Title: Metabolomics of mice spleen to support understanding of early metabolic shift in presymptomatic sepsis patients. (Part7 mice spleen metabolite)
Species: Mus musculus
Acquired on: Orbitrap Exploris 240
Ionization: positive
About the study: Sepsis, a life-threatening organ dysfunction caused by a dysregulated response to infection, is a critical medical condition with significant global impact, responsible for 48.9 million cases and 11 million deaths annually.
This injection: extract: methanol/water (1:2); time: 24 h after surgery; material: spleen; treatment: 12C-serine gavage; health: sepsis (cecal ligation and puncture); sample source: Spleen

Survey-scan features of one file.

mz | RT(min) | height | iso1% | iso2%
507.991 | 4.41 | 1.1e6 | 72 | -
123.044 | 4.41 | 8.5e5 | - | -
302.219 | 4.41 | 7.3e5 | - | -
147.044 | 4.41 | 6.7e5 | - | -
604.178 | 4.41 | 6.0e5 | - | -
754.972 | 4.41 | 5.3e5 | - | -
282.006 | 4.41 | 5.2e5 | - | -
604.379 | 4.41 | 4.1e5 | - | -
119.049 | 4.41 | 3.9e5 | - | -
604.580 | 4.41 | 3.4e5 | - | -
503.651 | 4.41 | 3.0e5 | - | -
272.124 | 4.42 | 1.4e6 | - | -
584.294 | 4.42 | 1.1e6 | - | -
271.140 | 4.42 | 1.0e6 | - | -
252.150 | 4.42 | 4.6e5 | - | -
223.075 | 4.42 | 4.6e5 | - | -
603.978 | 4.42 | 3.8e5 | - | -
405.251 | 4.42 | 3.0e5 | - | -
315.194 | 4.44 | 2.3e6 | 50 | -
383.204 | 4.44 | 2.2e6 | 16 | -
134.081 | 4.44 | 1.2e6 | - | -
472.288 | 4.44 | 7.3e5 | - | -
361.244 | 4.44 | 7.1e5 | - | -
602.843 | 4.44 | 6.8e5 | - | -
227.102 | 4.44 | 5.5e5 | - | -
144.065 | 4.44 | 4.5e5 | - | -
555.361 | 4.44 | 3.6e5 | - | -
402.231 | 4.44 | 3.5e5 | - | -
116.071 | 4.44 | 3.2e5 | - | -
641.886 | 4.44 | 3.0e5 | - | -
609.780 | 4.44 | 2.7e5 | - | -
590.369 | 4.45 | 1.8e6 | 72 | -
258.181 | 4.45 | 1.7e6 | 12 | -
233.113 | 4.45 | 1.4e6 | - | -
117.959 | 4.45 | 1.3e6 | - | -
587.123 | 4.45 | 1.3e6 | - | -
393.915 | 4.45 | 1.3e6 | 61 | -
158.154 | 4.45 | 1.0e6 | - | -
491.905 | 4.45 | 1.0e6 | 78 | -
586.872 | 4.45 | 8.5e5 | 110 | -
629.791 | 4.45 | 6.9e5 | - | -
629.991 | 4.45 | 6.8e5 | - | -
665.662 | 4.45 | 5.4e5 | - | -
279.677 | 4.45 | 5.0e5 | - | -
525.161 | 4.45 | 4.6e5 | - | -
656.019 | 4.45 | 4.4e5 | - | -
469.900 | 4.45 | 4.4e5 | - | -
469.699 | 4.45 | 4.2e5 | - | -
388.231 | 4.45 | 3.8e5 | - | -
656.221 | 4.45 | 3.7e5 | - | -
787.236 | 4.45 | 3.6e5 | - | -
629.590 | 4.45 | 3.6e5 | - | -
470.100 | 4.45 | 3.5e5 | - | -
491.570 | 4.45 | 3.5e5 | - | -
641.719 | 4.45 | 3.4e5 | 63 | -
819.770 | 4.45 | 3.1e5 | - | -
159.076 | 4.45 | 3.1e5 | - | -
819.521 | 4.45 | 3.1e5 | 56 | -
655.618 | 4.45 | 3.0e5 | - | -
787.490 | 4.45 | 2.7e5 | - | -
104.053 | 4.46 | 2.2e6 | - | -
310.522 | 4.46 | 1.2e6 | 40 | -
219.098 | 4.46 | 1.0e6 | - | -
465.280 | 4.46 | 6.9e5 | - | -
665.913 | 4.46 | 3.8e5 | - | -
328.169 | 4.47 | 1.8e6 | 37 | -
345.225 | 4.47 | 1.6e6 | 12 | -
331.209 | 4.47 | 1.4e6 | - | -
276.119 | 4.47 | 9.2e5 | - | -
430.241 | 4.47 | 9.0e5 | - | -
614.396 | 4.47 | 6.7e5 | - | -
614.252 | 4.47 | 6.7e5 | - | -
716.459 | 4.47 | 4.3e5 | - | -
614.538 | 4.47 | 4.0e5 | - | -
716.292 | 4.47 | 3.6e5 | 63 | -
287.163 | 4.47 | 3.5e5 | - | -
258.108 | 4.47 | 2.7e5 | - | -
655.331 | 4.47 | 2.6e5 | - | -
204.087 | 4.48 | 1.5e6 | - | -
236.113 | 4.48 | 9.7e5 | - | -
614.109 | 4.48 | 6.1e5 | - | -
186.076 | 4.48 | 5.2e5 | - | -
222.656 | 4.48 | 4.8e5 | - | -
637.163 | 4.48 | 3.7e5 | - | -
637.289 | 4.48 | 3.4e5 | - | -
636.913 | 4.48 | 3.3e5 | 64 | -
404.250 | 4.49 | 1.9e6 | - | -
337.713 | 4.49 | 1.2e6 | - | -
260.197 | 4.49 | 9.2e5 | - | -
675.424 | 4.49 | 7.1e5 | - | -
675.224 | 4.49 | 6.0e5 | - | -
562.854 | 4.49 | 5.0e5 | - | -
637.038 | 4.49 | 4.8e5 | - | -
563.022 | 4.49 | 4.6e5 | - | -
843.777 | 4.49 | 2.9e5 | - | -
675.023 | 4.49 | 2.7e5 | 40 | -
466.277 | 4.50 | 2.2e6 | 23 | -
681.027 | 4.50 | 3.6e5 | - | -
186.124 | 4.50 | 3.5e5 | - | -
680.826 | 4.50 | 3.2e5 | - | -
307.083 | 4.51 | 2.0e6 | 28 | -
213.123 | 4.51 | 1.8e6 | 11 | -
430.259 | 4.51 | 9.7e5 | - | -
613.159 | 4.51 | 9.4e5 | - | -
274.187 | 4.51 | 9.3e5 | - | -
444.921 | 4.51 | 8.0e5 | 68 | -
331.234 | 4.51 | 7.7e5 | - | -
513.333 | 4.51 | 5.4e5 | - | -
641.415 | 4.51 | 4.9e5 | - | -
641.164 | 4.51 | 4.0e5 | - | -
633.639 | 4.51 | 2.9e5 | - | -
513.534 | 4.51 | 2.7e5 | - | -
282.120 | 4.52 | 1.4e6 | - | -
355.544 | 4.52 | 1.1e6 | - | -
717.904 | 4.52 | 7.7e5 | - | -
448.252 | 4.52 | 7.3e5 | - | -
249.108 | 4.52 | 5.6e5 | - | -
289.150 | 4.52 | 5.5e5 | - | -
354.214 | 4.52 | 4.5e5 | - | -
645.638 | 4.52 | 2.6e5 | - | -
213.134 | 4.54 | 7.8e5 | - | -
649.084 | 4.54 | 7.0e5 | - | -
648.917 | 4.54 | 5.0e5 | 101 | -
649.606 | 4.54 | 5.0e5 | - | -
649.805 | 4.54 | 4.5e5 | - | -
577.653 | 4.54 | 4.5e5 | - | -
707.818 | 4.54 | 3.6e5 | - | -
708.000 | 4.54 | 3.6e5 | - | -
659.589 | 4.54 | 2.9e5 | 132 | -
431.261 | 4.55 | 1.3e6 | - | -
649.000 | 4.55 | 6.1e5 | 51 | -
552.312 | 4.55 | 6.0e5 | - | -
649.168 | 4.55 | 6.0e5 | - | -
375.224 | 4.55 | 5.8e5 | - | -
708.182 | 4.55 | 4.9e5 | - | -
659.840 | 4.55 | 4.7e5 | - | -
659.758 | 4.55 | 4.6e5 | - | -
389.240 | 4.55 | 4.6e5 | - | -
708.091 | 4.55 | 4.4e5 | - | -
707.910 | 4.55 | 4.2e5 | - | -
655.406 | 4.55 | 3.8e5 | - | -
599.155 | 4.55 | 3.5e5 | - | -
649.336 | 4.55 | 3.4e5 | - | -
608.930 | 4.55 | 3.0e5 | - | -
385.238 | 4.55 | 2.8e5 | - | -
778.900 | 4.55 | 2.7e5 | - | -
649.413 | 4.55 | 2.7e5 | - | -
708.272 | 4.55 | 2.6e5 | - | -
288.155 | 4.56 | 1.5e6 | 11 | -
480.285 | 4.56 | 1.0e6 | 46 | -
244.129 | 4.56 | 9.8e5 | - | -
265.687 | 4.56 | 5.7e5 | - | -
319.161 | 4.56 | 5.4e5 | - | -
719.732 | 4.56 | 3.1e5 | - | -
719.642 | 4.56 | 2.9e5 | - | -
599.232 | 4.56 | 2.9e5 | - | -
778.800 | 4.56 | 2.7e5 | - | -
660.008 | 4.56 | 2.7e5 | - | -
468.600 | 4.57 | 2.6e6 | 74 | -
208.653 | 4.57 | 2.0e6 | - | -
416.298 | 4.57 | 1.2e6 | - | -
290.171 | 4.57 | 1.1e6 | - | -
245.113 | 4.57 | 8.4e5 | - | -
675.417 | 4.57 | 6.2e5 | - | -
675.618 | 4.57 | 4.4e5 | - | -
627.819 | 4.57 | 3.3e5 | - | -
562.681 | 4.57 | 3.2e5 | 142 | -
675.818 | 4.57 | 3.0e5 | - | -
673.430 | 4.57 | 2.7e5 | 91 | -
675.216 | 4.58 | 6.6e5 | - | -
702.397 | 4.58 | 5.8e5 | - | -
562.848 | 4.58 | 5.6e5 | 61 | -
844.019 | 4.58 | 4.3e5 | - | -
843.769 | 4.58 | 4.0e5 | - | -
310.140 | 4.59 | 2.2e6 | - | -
346.172 | 4.59 | 2.1e6 | - | -
297.108 | 4.59 | 2.0e6 | - | -
229.118 | 4.59 | 1.7e6 | 10 | -
197.090 | 4.59 | 1.2e6 | - | -
290.135 | 4.59 | 1.2e6 | - | -
408.189 | 4.59 | 1.2e6 | 44 | -
619.876 | 4.59 | 1.2e6 | 38 | -
143.081 | 4.59 | 1.1e6 | - | -
619.625 | 4.59 | 8.2e5 | 98 | -
272.124 | 4.59 | 6.4e5 | - | -
115.087 | 4.59 | 5.7e5 | - | -
282.143 | 4.59 | 3.9e5 | - | -
658.152 | 4.59 | 3.7e5 | - | -
496.102 | 4.59 | 2.8e5 | - | -
634.747 | 4.59 | 2.7e5 | - | -
147.076 | 4.59 | 2.7e5 | - | -
388.256 | 4.60 | 2.4e6 | 17 | -
283.129 | 4.60 | 2.0e6 | - | -
86.096 | 4.60 | 1.5e6 | - | -
249.108 | 4.60 | 7.8e5 | - | -
368.154 | 4.60 | 7.2e5 | - | -
618.407 | 4.60 | 5.6e5 | - | -
215.139 | 4.60 | 5.2e5 | - | -
648.633 | 4.60 | 5.0e5 | 60 | -
374.240 | 4.60 | 4.7e5 | - | -
284.122 | 4.60 | 4.0e5 | - | -
713.215 | 4.60 | 3.2e5 | - | -
514.814 | 4.60 | 3.1e5 | - | -
407.250 | 4.60 | 3.1e5 | - | -
773.006 | 4.60 | 3.1e5 | - | -
458.714 | 4.60 | 2.8e5 | - | -
245.077 | 4.61 | 2.4e6 | - | -
340.198 | 4.61 | 8.0e5 | - | -
666.440 | 4.61 | 8.0e5 | - | -
649.598 | 4.61 | 6.7e5 | - | -
533.353 | 4.61 | 5.4e5 | - | -
649.799 | 4.61 | 5.2e5 | - | -
666.190 | 4.61 | 4.9e5 | 126 | -
648.884 | 4.61 | 4.9e5 | - | -
461.272 | 4.61 | 4.7e5 | - | -
811.746 | 4.61 | 3.9e5 | 81 | -
648.381 | 4.61 | 3.7e5 | - | -
405.991 | 4.61 | 3.4e5 | - | -
678.019 | 4.61 | 3.2e5 | - | -
345.002 | 4.61 | 3.0e5 | - | -
649.396 | 4.61 | 2.9e5 | - | -
468.220 | 4.61 | 2.8e5 | - | -
90.055 | 4.62 | 1.3e6 | - | -
540.986 | 4.62 | 1.1e6 | 84 | -
150.058 | 4.62 | 1.1e6 | - | -
219.098 | 4.62 | 6.9e5 | - | -
259.092 | 4.62 | 5.4e5 | - | -
286.685 | 4.62 | 5.0e5 | - | -
130.050 | 4.62 | 4.5e5 | - | -
541.500 | 4.62 | 3.8e5 | - | -
683.164 | 4.62 | 3.5e5 | - | -
338.075 | 4.62 | 3.2e5 | - | -
277.103 | 4.64 | 1.1e6 | - | -
331.234 | 4.64 | 9.7e5 | - | -
222.656 | 4.64 | 9.2e5 | - | -
292.151 | 4.64 | 6.9e5 | - | -
470.965 | 4.64 | 5.7e5 | 78 | -
258.174 | 4.64 | 3.6e5 | - | -
332.076 | 4.65 | 1.1e6 | - | -
286.187 | 4.65 | 6.8e5 | - | -
309.172 | 4.65 | 5.6e5 | - | -
261.090 | 4.65 | 4.7e5 | - | -
614.105 | 4.65 | 3.3e5 | - | -
267.145 | 4.65 | 2.7e5 | - | -
278.117 | 4.66 | 2.5e6 | - | -
564.665 | 4.66 | 7.0e5 | 87 | -
629.996 | 4.66 | 6.8e5 | - | -
630.196 | 4.66 | 6.2e5 | - | -
296.172 | 4.66 | 5.8e5 | - | -
787.494 | 4.66 | 5.1e5 | - | -
629.795 | 4.66 | 4.6e5 | - | -
630.398 | 4.66 | 4.4e5 | - | -
787.243 | 4.66 | 4.2e5 | - | -
613.855 | 4.66 | 3.7e5 | - | -
525.164 | 4.66 | 3.2e5 | - | -
644.404 | 4.66 | 2.9e5 | - | -
259.104 | 4.66 | 2.8e5 | - | -
613.603 | 4.66 | 2.7e5 | - | -
373.256 | 4.67 | 9.8e5 | - | -
375.235 | 4.67 | 4.3e5 | - | -
248.653 | 4.67 | 3.4e5 | - | -
786.992 | 4.67 | 3.2e5 | - | -
317.218 | 4.67 | 3.2e5 | - | -
644.203 | 4.67 | 3.0e5 | - | -
667.208 | 4.67 | 2.8e5 | - | -
661.029 | 4.67 | 2.7e5 | - | -
506.955 | 4.68 | 2.4e6 | 91 | -
339.660 | 4.68 | 1.0e6 | - | -
759.929 | 4.68 | 9.1e5 | 92 | -
697.957 | 4.68 | 8.5e5 | - | -
598.249 | 4.68 | 6.5e5 | - | -
598.393 | 4.68 | 6.0e5 | - | -
598.535 | 4.68 | 5.7e5 | - | -
837.346 | 4.68 | 5.5e5 | - | -
698.290 | 4.68 | 4.9e5 | - | -
598.678 | 4.68 | 4.5e5 | - | -
837.145 | 4.68 | 4.2e5 | - | -
697.622 | 4.68 | 4.0e5 | - | -
837.548 | 4.68 | 3.8e5 | - | -
611.899 | 4.68 | 2.8e5 | 42 | -
695.122 | 4.68 | 2.8e5 | - | -
235.129 | 4.69 | 2.1e6 | - | -
697.790 | 4.69 | 7.0e5 | 97 | -
204.087 | 4.69 | 6.8e5 | - | -
604.578 | 4.69 | 5.4e5 | - | -
236.113 | 4.69 | 3.4e5 | - | -
186.076 | 4.69 | 2.9e5 | - | -
265.085 | 4.70 | 1.4e6 | - | -
335.177 | 4.70 | 1.4e6 | - | -
767.908 | 4.70 | 1.3e6 | 80 | -
303.166 | 4.70 | 9.7e5 | - | -
592.972 | 4.70 | 7.2e5 | - | -
593.173 | 4.70 | 6.1e5 | - | -
488.265 | 4.70 | 5.9e5 | - | -
740.964 | 4.70 | 5.8e5 | 57 | -
598.310 | 4.70 | 5.4e5 | 36 | -
604.378 | 4.70 | 5.0e5 | - | -
592.772 | 4.70 | 4.6e5 | - | -
604.778 | 4.70 | 4.4e5 | - | -
317.182 | 4.70 | 4.0e5 | - | -
593.374 | 4.70 | 3.8e5 | - | -
203.613 | 4.70 | 3.8e5 | - | -
740.712 | 4.70 | 3.6e5 | 143 | -
755.219 | 4.70 | 3.3e5 | 76 | -
755.471 | 4.70 | 2.7e5 | - | -
559.320 | 4.71 | 1.4e6 | 55 | -
222.656 | 4.71 | 1.1e6 | - | -
265.687 | 4.71 | 8.4e5 | - | -
406.220 | 4.71 | 8.3e5 | - | -
344.062 | 4.71 | 7.2e5 | - | -
530.366 | 4.71 | 6.2e5 | - | -
371.745 | 4.71 | 5.7e5 | 36 | -
568.976 | 4.72 | 1.4e6 | - | -
642.242 | 4.72 | 7.3e5 | - | -
398.227 | 4.72 | 7.3e5 | - | -
706.465 | 4.72 | 6.8e5 | - | -
398.478 | 4.72 | 6.6e5 | - | -
347.229 | 4.72 | 6.3e5 | - | -
706.165 | 4.72 | 5.8e5 | 77 | -
607.381 | 4.72 | 4.4e5 | - | -
607.180 | 4.72 | 4.3e5 | - | -
124.052 | 4.72 | 3.7e5 | - | -
758.724 | 4.72 | 3.4e5 | - | -
606.979 | 4.72 | 3.1e5 | - | -
607.580 | 4.72 | 2.7e5 | - | -
695.824 | 4.74 | 1.3e6 | - | -
695.623 | 4.74 | 1.2e6 | - | -
642.060 | 4.74 | 9.7e5 | - | -
696.025 | 4.74 | 9.5e5 | - | -
579.854 | 4.74 | 8.2e5 | 65 | -
706.265 | 4.74 | 8.2e5 | - | -
706.365 | 4.74 | 8.1e5 | - | -
869.277 | 4.74 | 7.9e5 | - | -
642.151 | 4.74 | 7.4e5 | - | -
695.423 | 4.74 | 6.8e5 | - | -
579.687 | 4.74 | 6.5e5 | 127 | -
643.923 | 4.74 | 6.3e5 | - | -
642.333 | 4.74 | 5.8e5 | - | -
715.135 | 4.74 | 5.4e5 | - | -
719.071 | 4.74 | 5.3e5 | - | -
869.528 | 4.74 | 5.2e5 | - | -
706.567 | 4.74 | 5.2e5 | - | -
653.883 | 4.74 | 5.1e5 | - | -
642.425 | 4.74 | 5.0e5 | - | -
696.225 | 4.74 | 5.0e5 | - | -
643.823 | 4.74 | 4.3e5 | - | -
90.055 | 4.74 | 3.9e5 | - | -
725.847 | 4.74 | 3.6e5 | - | -
643.623 | 4.74 | 3.5e5 | - | -
580.093 | 4.74 | 3.2e5 | - | -
654.066 | 4.74 | 3.1e5 | - | -
735.816 | 4.74 | 3.0e5 | - | -
706.064 | 4.74 | 2.9e5 | - | -
251.106 | 4.75 | 2.4e6 | - | -
726.222 | 4.75 | 1.9e6 | - | -
726.098 | 4.75 | 1.5e6 | 57 | -
645.643 | 4.75 | 1.4e6 | - | -
726.348 | 4.75 | 1.3e6 | - | -
245.113 | 4.75 | 1.2e6 | - | -
645.420 | 4.75 | 1.1e6 | 124 | -
645.532 | 4.75 | 1.1e6 | 98 | -
829.825 | 4.75 | 9.5e5 | - | -
263.124 | 4.75 | 8.5e5 | - | -
829.682 | 4.75 | 8.1e5 | - | -
725.972 | 4.75 | 7.7e5 | 120 | -
652.583 | 4.75 | 7.0e5 | - | -
652.783 | 4.75 | 7.0e5 | 49 | -
815.476 | 4.75 | 7.0e5 | - | -
676.440 | 4.75 | 6.6e5 | 74 | -
829.968 | 4.75 | 6.1e5 | - | -
784.850 | 4.75 | 5.6e5 | - | -
645.977 | 4.75 | 5.5e5 | - | -
652.983 | 4.75 | 5.5e5 | - | -
811.527 | 4.75 | 5.2e5 | - | -
676.607 | 4.75 | 5.2e5 | - | -
715.246 | 4.75 | 5.0e5 | - | -
416.262 | 4.75 | 5.0e5 | - | -
581.180 | 4.75 | 4.6e5 | - | -
652.382 | 4.75 | 4.6e5 | - | -
396.222 | 4.75 | 4.5e5 | 30 | -
719.172 | 4.75 | 4.4e5 | - | -
811.928 | 4.75 | 4.4e5 | - | -
815.227 | 4.75 | 4.3e5 | 150 | -
653.974 | 4.75 | 4.1e5 | - | -
784.627 | 4.75 | 4.0e5 | - | -
581.079 | 4.75 | 3.7e5 | - | -
185.165 | 4.75 | 3.6e5 | - | -
811.728 | 4.75 | 3.6e5 | - | -
726.724 | 4.75 | 3.6e5 | - | -
830.252 | 4.75 | 3.4e5 | - | -
311.623 | 4.75 | 3.4e5 | - | -
715.469 | 4.75 | 3.3e5 | - | -
719.372 | 4.75 | 3.1e5 | - | -
676.942 | 4.75 | 2.8e5 | - | -
812.128 | 4.75 | 2.8e5 | - | -
784.961 | 4.75 | 2.7e5 | - | -
394.106 | 4.75 | 2.7e5 | - | -
693.455 | 4.75 | 2.6e5 | - | -
86.096 | 4.76 | 1.6e6 | - | -
343.209 | 4.76 | 1.1e6 | - | -
